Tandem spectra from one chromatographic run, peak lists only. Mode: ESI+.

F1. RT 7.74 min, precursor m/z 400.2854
107.083/4
113.130/3
120.043/100
121.045/9
121.064/3
123.115/4
132.103/4
133.101/3
138.055/49
165.148/3
172.130/4
175.146/4
177.108/5
203.180/3
221.122/4
235.246/4
247.240/3
257.197/3
263.238/9
296.297/3
298.261/3
299.179/5
345.281/7
365.324/4
383.329/12
384.340/3
397.376/3
397.710/4

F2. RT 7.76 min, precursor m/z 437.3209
87.043/6
98.105/6
98.983/100
107.086/6
108.076/4
108.872/5
116.993/8
123.077/6
135.118/13
139.074/5
155.012/4
174.900/6
177.112/5
181.127/8
195.117/6
205.196/5
227.194/4
244.120/5
267.172/16
268.167/4
283.262/4
291.187/6
380.169/5
420.275/6
437.326/94

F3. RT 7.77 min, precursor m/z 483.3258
81.025/2
86.057/7
87.044/3
99.078/2
117.085/2
124.083/3
131.095/2
166.165/3
175.130/2
256.289/3
311.291/4
336.326/2
382.992/3
427.329/4
450.222/2
450.381/2
467.297/2
480.854/3
481.350/100
483.325/39

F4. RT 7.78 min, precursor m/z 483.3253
87.047/5
89.060/5
98.103/5
117.086/3
131.954/4
160.072/4
165.092/4
168.078/4
199.122/5
202.145/3
224.966/4
233.171/3
277.191/4
288.961/5
289.162/5
313.279/4
316.960/4
320.092/3
349.307/3
362.309/3
383.234/3
429.800/3
439.214/4
464.307/5
480.457/3
481.268/5
481.349/100
481.460/4

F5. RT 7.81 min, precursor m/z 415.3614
111.119/4
123.078/8
124.083/2
125.131/3
137.038/3
139.149/3
151.074/100
152.081/3
153.080/2
163.116/3
165.092/7
165.163/4
166.169/3
167.170/3
169.192/5
176.086/5
177.091/3
177.127/3
191.106/23
192.107/4
195.210/7
205.122/4
206.129/5
227.192/2
309.275/12
310.279/4
319.259/3
413.348/6

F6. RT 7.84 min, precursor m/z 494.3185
81.029/8
83.084/9
87.003/11
89.059/19
93.068/11
103.037/9
113.130/7
131.069/7
161.098/7
170.794/10
171.100/10
171.139/100
172.139/11
177.109/10
178.177/9
189.162/8
199.167/20
209.110/9
211.934/8
227.199/100
246.091/15
297.278/60
298.279/24
312.302/21
328.204/8
343.263/9
360.801/8
494.317/71

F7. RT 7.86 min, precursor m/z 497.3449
87.044/5
89.058/21
90.062/3
102.065/3
107.068/3
113.133/3
120.081/3
131.070/5
133.087/22
146.093/6
155.013/3
155.097/3
171.138/6
177.114/14
221.141/6
227.202/4
283.169/4
311.296/99
312.301/26
313.304/4
327.198/3
375.222/3
467.372/3
494.310/9
494.564/3
494.819/26
495.321/14
497.347/100

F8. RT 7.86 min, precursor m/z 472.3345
87.041/7
89.059/7
97.100/5
102.068/5
109.098/7
115.107/5
119.103/7
126.028/5
127.113/7
133.084/8
135.115/5
171.139/100
172.138/5
175.131/10
177.163/5
183.183/8
199.128/7
199.171/28
215.782/6
227.201/43
228.204/24
233.179/7
273.259/5
311.301/9
325.321/6
453.326/6
469.350/8
470.358/15

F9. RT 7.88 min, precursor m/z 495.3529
87.042/3
89.058/25
90.063/3
133.086/27
134.088/2
177.111/17
199.125/2
221.139/9
265.168/2
267.267/2
311.294/100
312.300/24
313.299/3

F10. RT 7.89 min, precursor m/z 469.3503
85.101/4
89.062/10
95.081/3
107.086/3
117.089/5
131.066/5
133.087/13
150.135/4
163.139/3
175.137/4
190.163/3
205.196/5
221.135/5
227.202/8
228.206/5
267.248/4
267.270/4
283.178/4
289.299/5
297.272/3
303.132/4
311.293/48
312.305/8
327.201/3
432.949/4
451.399/3
467.306/7
469.350/100

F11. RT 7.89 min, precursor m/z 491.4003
80.056/4
83.083/3
87.041/5
89.058/10
90.064/2
102.070/2
133.085/10
143.104/3
177.113/5
283.255/4
297.279/4
311.210/2
311.294/100
312.302/6
353.214/3
381.288/2

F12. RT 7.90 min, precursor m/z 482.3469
77.058/2
89.057/4
95.087/2
97.103/2
133.086/12
144.080/2
149.128/2
151.147/2
175.135/3
177.113/4
188.102/6
247.246/2
267.266/5
279.142/3
311.296/100
312.298/22
313.303/6
377.211/4
463.402/7

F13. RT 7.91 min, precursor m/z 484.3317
81.028/2
85.100/2
89.059/9
95.085/4
97.101/2
133.085/6
144.077/2
166.094/5
188.104/3
254.146/2
267.267/8
311.295/100
312.299/24
313.304/3

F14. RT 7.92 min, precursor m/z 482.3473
81.069/3
85.099/2
89.057/3
95.085/4
133.085/7
173.151/3
188.106/6
227.181/2
232.134/2
249.251/3
267.268/6
311.223/2
311.295/100
312.296/15
313.300/3
333.204/2
377.218/3
463.392/4

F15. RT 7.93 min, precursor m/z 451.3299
80.054/3
83.087/2
87.045/3
89.059/18
91.076/2
95.085/4
131.067/3
133.084/28
134.089/2
137.133/3
155.099/4
164.106/3
177.112/9
178.120/3
183.175/3
199.125/2
221.136/5
267.175/2
267.268/4
268.272/3
311.294/100
312.296/23
313.299/4

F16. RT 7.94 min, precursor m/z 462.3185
85.100/6
89.058/30
95.086/9
98.102/4
123.114/4
124.109/4
127.108/4
133.062/6
133.080/4
134.093/6
137.125/4
144.077/5
150.135/4
153.088/4
167.175/4
177.107/16
188.102/4
239.151/5
272.870/5
283.264/20
284.272/4
311.294/100
312.303/9
329.185/4
371.792/4
459.284/6
459.341/4
460.388/4

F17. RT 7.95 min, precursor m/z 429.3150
85.099/4
87.043/5
89.060/21
90.061/3
97.103/5
109.099/6
111.116/4
127.147/4
133.087/27
134.091/5
155.100/3
156.184/4
171.139/6
175.061/3
175.094/6
177.111/15
199.168/6
227.199/11
228.194/3
261.254/3
267.264/4
268.267/6
278.098/5
278.266/3
311.295/100
312.296/15
313.302/5
426.464/3

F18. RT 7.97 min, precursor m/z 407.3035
89.059/42
108.974/7
111.115/9
123.118/22
124.125/9
133.081/16
135.105/8
146.093/9
153.088/8
171.132/7
177.118/20
226.183/9
227.200/9
228.211/7
234.194/11
267.269/15
274.174/10
309.196/8
311.255/7
311.292/100
311.961/10
312.008/9
312.298/25
313.301/7
315.851/6
353.211/10
372.222/7
389.334/7

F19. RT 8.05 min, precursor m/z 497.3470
98.983/7
109.101/4
117.092/4
161.135/3
171.134/2
172.137/5
177.107/4
205.205/5
229.054/3
250.267/4
309.287/3
311.293/23
312.297/3
371.128/3
424.330/3
440.242/3
477.192/4
494.493/3
494.563/6
495.193/3
495.518/3
495.569/6
497.349/100

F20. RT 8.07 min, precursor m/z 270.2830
84.077/97
97.098/100
111.114/62
180.168/79
218.027/59
251.246/68
255.161/79

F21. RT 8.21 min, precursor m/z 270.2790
84.075/5
95.084/4
109.101/4
119.085/3
252.269/4
270.280/100

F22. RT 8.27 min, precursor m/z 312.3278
100.040/3
114.090/2
117.070/6
128.065/2
135.115/3
138.037/2
148.137/2
149.093/2
190.082/2
223.202/2
268.290/2
271.295/1
272.177/2
277.209/2
294.195/1
296.257/2
296.766/2
312.326/100

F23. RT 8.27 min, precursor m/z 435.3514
85.099/6
98.984/100
116.994/11
170.081/3
194.996/3
197.012/3
197.976/3
198.992/6
210.993/3
213.003/3
214.992/5
229.006/6
248.017/2
267.088/3
268.182/4
281.190/3
283.265/4
299.191/5
313.250/2
377.175/3
433.294/12

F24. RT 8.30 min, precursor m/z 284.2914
82.063/8
83.083/7
97.098/7
133.085/11
134.086/9
178.116/6
194.108/6
202.106/8
206.898/12
240.271/6
241.890/8
243.888/10
251.915/5
254.889/8
263.176/7
265.231/8
282.276/7
284.296/100

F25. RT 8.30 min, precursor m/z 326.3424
107.084/9
130.123/7
174.992/8
201.143/9
241.198/9
243.183/6
284.286/7
286.286/9
326.346/100

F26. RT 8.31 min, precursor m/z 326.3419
111.074/7
116.154/10
133.086/10
140.113/10
143.087/6
149.131/6
159.114/6
177.113/6
178.117/4
186.218/5
221.132/8
229.196/5
233.101/10
284.910/5
298.217/9
298.881/11
326.342/100

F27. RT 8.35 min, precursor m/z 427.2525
95.086/9
109.100/100
110.105/10
123.120/8
127.110/15
135.079/5
165.099/6
176.114/8
197.011/6
198.020/7
198.991/8
199.989/5
200.990/10
213.008/15
214.010/10
228.997/8
232.984/6
247.013/9
247.058/5
261.084/6
265.076/5
267.268/8
310.313/6
345.177/8
348.174/7
393.365/14
411.373/10
427.251/42

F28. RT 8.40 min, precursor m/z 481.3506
88.039/8
93.070/6
135.085/10
161.097/6
183.208/10
223.165/6
243.297/5
261.277/6
303.299/7
307.309/6
311.295/7
313.277/5
343.132/6
343.340/8
401.272/10
411.000/8
413.323/7
463.356/6
467.361/7
479.227/5
479.306/10
479.334/9
479.418/7
479.516/6
481.352/100

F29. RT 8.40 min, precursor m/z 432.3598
80.927/8
80.974/8
81.069/7
84.089/7
95.089/12
98.984/100
116.994/13
123.118/12
137.130/6
152.083/13
153.051/8
163.074/9
164.078/6
176.086/6
181.976/6
189.089/10
191.108/57
192.112/7
197.012/14
202.094/8
204.103/8
213.002/9
269.221/8
364.234/9
412.393/7
413.785/8
415.367/7
432.357/37

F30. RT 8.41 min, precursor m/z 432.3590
85.096/3
98.983/53
123.118/5
135.076/4
151.074/33
152.084/13
163.077/4
164.085/22
165.090/3
173.098/4
176.084/8
177.093/7
189.090/4
190.095/5
191.108/66
192.108/17
193.126/4
199.228/3
203.108/9
214.983/4
228.991/3
385.301/3
403.322/4
403.951/3
414.348/7
415.355/5
415.396/4
432.358/100

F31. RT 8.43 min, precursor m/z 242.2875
85.101/12
142.152/4
223.202/3
224.166/4
242.287/100

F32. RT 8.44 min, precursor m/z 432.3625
81.070/7
98.983/34
109.103/8
116.990/8
135.079/2
151.075/17
152.082/4
153.054/2
163.077/3
164.083/20
173.094/2
179.074/2
189.093/6
190.095/4
190.177/2
191.106/81
192.111/9
215.145/2
216.976/3
267.177/3
312.303/2
375.330/2
399.323/3
413.329/3
414.349/8
415.350/6
430.369/2
432.359/100

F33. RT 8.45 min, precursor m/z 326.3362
84.084/10
155.000/7
161.105/6
266.282/5
269.086/7
282.285/7
284.296/100
285.296/25
294.056/10
324.316/5

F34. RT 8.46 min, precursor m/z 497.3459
95.082/5
97.100/7
98.984/22
104.109/5
105.084/6
155.005/5
172.022/8
173.024/6
213.148/5
242.289/6
255.232/7
299.232/6
311.293/5
316.252/5
375.351/5
400.324/5
410.409/5
433.313/6
435.724/9
436.362/5
471.177/9
494.364/5
494.559/8
495.302/8
495.372/11
495.445/5
495.564/6
497.349/100

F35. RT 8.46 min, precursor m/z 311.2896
137.135/5
141.057/5
211.136/6
225.127/7
240.250/6
242.251/9
269.079/7
274.098/6
309.316/5
311.293/100

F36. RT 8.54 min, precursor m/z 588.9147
81.030/5
89.060/6
99.083/8
108.083/4
115.076/4
116.080/4
117.088/11
133.084/11
171.140/4
175.129/7
177.111/10
189.132/4
199.171/10
215.133/6
227.201/100
228.203/27
277.215/4
303.174/8
311.291/11
323.269/7
327.332/6
433.981/4
465.403/6
469.369/5
558.010/12
585.433/48
586.034/7
586.435/38

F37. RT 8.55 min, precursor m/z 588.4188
85.069/3
87.042/6
89.058/7
115.110/4
117.090/7
133.086/7
160.110/5
173.136/6
175.133/14
221.134/3
221.223/3
227.200/100
228.206/18
233.223/4
246.171/3
269.182/4
271.222/5
291.232/3
292.217/4
311.294/5
334.243/4
366.261/3
405.370/6
465.398/4
502.798/4
585.434/12
585.898/5
586.053/9

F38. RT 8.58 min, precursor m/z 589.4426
86.058/8
87.045/12
89.061/8
90.063/5
108.086/6
115.073/9
115.108/23
117.089/40
144.099/6
173.153/31
175.134/42
189.129/9
199.167/14
200.175/8
227.201/100
228.203/13
233.171/11
255.235/20
256.236/8
285.952/6
309.326/6
310.311/10
311.300/9
348.264/6
373.079/8
586.053/15
586.418/7
587.418/22

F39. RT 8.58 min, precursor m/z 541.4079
87.044/16
97.062/3
133.088/3
175.127/4
177.118/3
207.205/3
227.202/16
228.210/3
229.208/2
234.227/2
255.150/4
282.278/3
282.310/3
283.285/2
285.281/3
286.005/3
312.303/3
317.245/3
318.149/3
340.332/3
351.024/3
359.370/3
366.715/2
371.055/4
418.840/3
538.518/3
539.374/2
541.409/100

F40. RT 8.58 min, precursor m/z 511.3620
86.063/8
87.044/14
89.058/6
99.082/5
108.085/7
117.093/15
121.097/4
161.045/5
162.048/4
227.200/18
228.209/4
238.823/4
242.246/6
254.245/4
262.174/5
265.240/5
267.169/6
284.265/5
299.257/4
309.196/7
311.186/6
464.936/7
508.330/4
508.386/4
508.580/8
509.322/8
509.571/4
511.361/100

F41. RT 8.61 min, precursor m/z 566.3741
95.087/7
116.051/4
117.058/7
117.092/13
133.087/4
135.099/5
171.135/7
175.135/7
177.111/9
184.180/4
186.154/4
199.170/9
218.115/4
227.200/100
228.202/20
255.234/10
282.284/15
283.283/6
309.280/7
310.311/10
311.299/7
312.310/5
329.322/4
332.735/4
443.281/4
557.233/4
564.485/5
566.374/81

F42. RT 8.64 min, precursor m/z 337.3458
79.053/7
81.069/12
82.071/8
83.083/16
85.100/8
95.086/16
97.102/17
109.098/5
125.093/7
137.124/6
156.088/8
163.156/10
169.195/9
182.107/8
191.182/8
196.126/7
198.187/11
240.236/7
256.264/6
267.267/14
277.258/12
295.111/7
303.304/8
319.333/7
335.306/7
337.343/100

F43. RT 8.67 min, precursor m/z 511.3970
99.075/2
101.057/2
102.101/1
109.101/2
113.137/2
115.113/1
127.112/2
133.083/2
142.024/2
151.147/2
186.126/2
200.167/2
227.202/11
228.205/4
239.143/2
242.286/2
256.254/2
257.265/2
311.149/2
311.300/2
329.205/2
382.279/2
389.798/2
468.362/2
480.046/2
490.914/2
508.589/4
511.399/100

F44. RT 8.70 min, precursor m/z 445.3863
95.082/6
119.084/4
149.135/5
152.081/6
165.087/7
167.071/4
193.121/4
205.197/5
272.108/4
293.304/5
304.033/5
311.289/6
312.286/7
339.117/3
339.290/13
339.326/100
340.327/16
341.335/5
347.297/4
353.090/4
359.033/6
386.329/4
399.221/5
399.248/7
417.354/4
443.204/3
443.333/17

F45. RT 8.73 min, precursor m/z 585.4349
89.061/4
101.061/4
103.037/5
108.085/5
117.092/8
131.095/4
136.102/4
164.072/6
173.154/5
175.132/15
204.147/6
205.197/5
206.136/8
214.163/6
233.150/5
233.175/10
255.239/4
291.187/5
317.275/4
329.336/4
331.338/4
386.227/6
558.013/5
572.175/5
582.382/4
582.511/5
583.417/17
585.433/100

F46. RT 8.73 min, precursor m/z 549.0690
87.042/10
117.089/100
118.098/8
131.085/8
146.108/8
147.121/18
155.008/8
175.131/29
176.137/15
199.173/10
205.103/12
218.028/7
227.201/51
233.178/15
234.176/8
252.186/10
256.262/9
262.251/10
279.249/10
289.074/8
289.206/10
291.310/7
311.297/29
322.031/11
393.264/8
397.301/9
512.311/9
547.310/10

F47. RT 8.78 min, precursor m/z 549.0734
87.042/6
95.082/9
108.083/6
115.073/17
117.092/96
118.095/18
137.111/8
146.113/19
157.120/9
159.139/6
166.126/6
171.140/44
175.133/100
199.172/27
200.171/7
227.200/21
228.204/11
229.955/6
231.740/6
233.177/40
234.181/7
255.233/36
262.171/8
291.215/25
349.255/12
349.285/8
532.445/6
533.431/6

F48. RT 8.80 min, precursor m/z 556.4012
81.031/18
95.084/8
117.091/32
118.094/7
134.110/5
137.130/6
166.127/6
175.134/30
176.135/7
186.120/5
204.151/7
215.146/17
216.147/5
227.201/6
233.177/19
235.175/6
244.170/10
253.214/5
255.158/6
279.245/5
291.222/9
311.295/8
349.258/8
371.239/6
464.484/5
553.408/100
554.412/50
554.557/5

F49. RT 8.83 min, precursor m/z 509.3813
91.076/9
98.984/22
109.100/8
117.091/29
157.127/17
175.132/13
183.131/6
183.213/6
227.203/20
253.300/6
273.247/6
283.252/6
297.281/8
303.805/6
306.225/6
315.283/8
331.169/6
356.256/6
379.221/8
401.990/8
443.225/5
468.285/6
496.336/10
506.418/6
506.590/14
509.385/100

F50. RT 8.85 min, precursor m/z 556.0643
81.031/41
87.045/19
99.079/13
101.093/9
108.089/12
115.074/20
117.089/100
146.108/9
157.105/15
175.133/82
176.136/20
186.125/79
204.162/17
215.144/23
227.204/16
228.206/13
233.179/35
244.167/20
273.189/13
291.213/20
311.313/14
319.227/10
389.261/15
429.292/19
487.331/9
517.461/10
552.661/14
554.421/26

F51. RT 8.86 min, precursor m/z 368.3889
87.045/12
110.949/3
111.117/5
130.121/4
172.110/3
172.163/4
175.135/5
186.220/5
251.246/6
268.978/4
270.277/3
285.014/3
314.319/5
321.210/4
324.282/4
326.218/4
352.260/4
353.218/5
355.074/6
366.374/3
368.391/100

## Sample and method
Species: Homo sapiens
Instrument: maXis impact HD
Material: stool (fecal swab)
Method: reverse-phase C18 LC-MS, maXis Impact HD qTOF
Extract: 90% ethanol-water
Project: American Gut Phase 1 - Metabolomics
Repository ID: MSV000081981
